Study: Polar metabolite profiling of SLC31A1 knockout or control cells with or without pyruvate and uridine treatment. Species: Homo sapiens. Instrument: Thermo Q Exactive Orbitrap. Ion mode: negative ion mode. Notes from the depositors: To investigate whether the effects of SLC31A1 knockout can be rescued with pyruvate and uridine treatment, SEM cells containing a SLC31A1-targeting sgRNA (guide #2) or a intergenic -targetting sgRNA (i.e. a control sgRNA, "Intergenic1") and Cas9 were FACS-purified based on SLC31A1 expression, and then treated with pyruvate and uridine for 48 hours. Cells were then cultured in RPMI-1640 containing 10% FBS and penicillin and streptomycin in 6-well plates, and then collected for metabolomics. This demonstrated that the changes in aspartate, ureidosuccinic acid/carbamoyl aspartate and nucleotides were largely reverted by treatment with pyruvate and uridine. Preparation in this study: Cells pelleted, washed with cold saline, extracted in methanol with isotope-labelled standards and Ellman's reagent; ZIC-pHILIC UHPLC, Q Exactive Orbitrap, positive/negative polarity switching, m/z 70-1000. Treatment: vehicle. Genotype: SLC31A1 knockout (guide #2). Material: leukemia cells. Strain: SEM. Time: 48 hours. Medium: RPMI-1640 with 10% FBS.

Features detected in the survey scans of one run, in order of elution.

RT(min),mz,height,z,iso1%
2.74,148.988,3.6e5,-,-
2.74,199.983,3.6e5,-,-
2.74,123.010,2.7e5,-,-
2.74,84.009,2.4e5,-,-
2.74,149.042,1.9e5,-,-
2.74,149.004,1.1e5,-,-
2.74,381.012,1.0e5,-,-
2.74,112.988,9.4e4,-,-
2.74,178.051,8.4e4,-,-
2.77,121.030,9.2e5,-,-
2.77,116.035,3.1e5,-,-
2.77,151.001,1.8e5,-,-
2.79,100.040,1.0e6,-,-
2.79,190.055,3.8e5,-,-
2.79,151.993,3.1e5,-,-
2.79,130.931,1.9e5,-,-
2.79,116.014,1.3e5,-,-
2.79,130.017,1.2e5,-,-
2.79,491.884,1.2e5,-,-
2.79,141.020,1.1e5,-,-
2.79,194.006,1.1e5,-,-
2.79,72.009,8.4e4,-,-
2.82,179.001,4.4e5,-,-
2.82,125.988,2.2e5,-,-
2.82,181.062,2.0e5,-,-
2.82,211.073,1.1e5,-,-
2.82,272.050,8.5e4,-,-
2.82,244.985,7.6e4,-,-
2.84,492.877,1.1e5,-,-
2.84,442.932,1.1e5,1,14
2.84,87.009,4.4e5,-,-
2.84,121.983,3.0e5,-,-
2.84,143.072,1.3e5,-,-
2.84,147.986,1.1e5,-,-
2.86,415.007,9.7e4,1,15
2.86,480.892,9.6e4,-,-
2.87,133.995,4.8e5,-,-
2.87,165.997,3.5e5,-,-
2.87,179.046,1.4e5,-,-
2.87,136.040,1.1e5,-,-
2.87,213.982,9.8e4,-,-
2.87,192.049,9.2e4,-,-
2.87,354.030,8.2e4,-,-
2.87,521.993,7.8e4,-,-
2.89,320.973,2.9e5,-,-
2.89,172.958,9.7e4,-,-
2.89,196.007,9.1e4,-,-
2.89,192.999,8.6e4,-,-
2.89,198.954,7.5e4,-,-
2.91,366.971,5.9e5,-,-
2.92,257.030,5.8e5,1,11
2.92,490.881,5.3e5,-,-
2.92,148.988,3.8e5,-,-
2.92,648.987,3.0e5,1,36
2.92,392.987,2.9e5,-,-
2.92,179.056,2.7e5,-,-
2.92,547.963,2.2e5,-,-
2.92,335.017,1.6e5,1,34
2.92,120.995,1.3e5,-,-
2.92,253.047,1.1e5,-,-
2.92,222.971,1.1e5,-,-
2.92,209.003,8.8e4,-,-
2.92,186.114,8.8e4,-,-
2.92,287.041,8.4e4,-,-
2.94,107.991,7.3e5,-,-
2.94,378.989,4.0e5,-,-
2.94,290.979,4.0e5,-,-
2.94,209.057,2.3e5,-,-
2.94,383.966,2.1e5,-,-
2.94,885.557,1.7e5,-,-
2.94,425.996,1.4e5,-,-
2.94,179.004,1.4e5,-,-
2.94,349.010,1.3e5,-,-
2.94,130.017,1.2e5,-,-
2.94,163.985,1.1e5,-,-
2.94,213.041,9.6e4,-,-
2.94,121.998,8.9e4,-,-
2.97,256.046,8.8e5,1,12
2.97,122.995,7.3e5,-,-
2.97,381.002,6.2e5,-,-
2.97,321.966,2.2e5,-,-
2.97,171.013,2.2e5,-,-
2.97,162.993,1.9e5,-,-
2.97,398.953,1.8e5,-,-
2.97,89.027,1.5e5,-,-
2.97,347.035,1.2e5,-,-
2.97,351.979,8.5e4,-,-
2.97,139.051,7.2e4,-,-
2.99,380.010,1.2e6,-,-
2.99,242.013,3.3e5,1,13
2.99,124.991,1.3e6,-,-
2.99,167.994,1.0e6,1,11
2.99,424.992,6.3e5,-,-
2.99,128.035,5.3e5,-,-
2.99,448.920,2.6e5,-,-
2.99,118.030,2.2e5,-,-
2.99,149.042,2.0e5,-,-
2.99,115.004,1.9e5,-,-
2.99,334.017,1.5e5,-,-
2.99,265.029,1.2e5,-,-
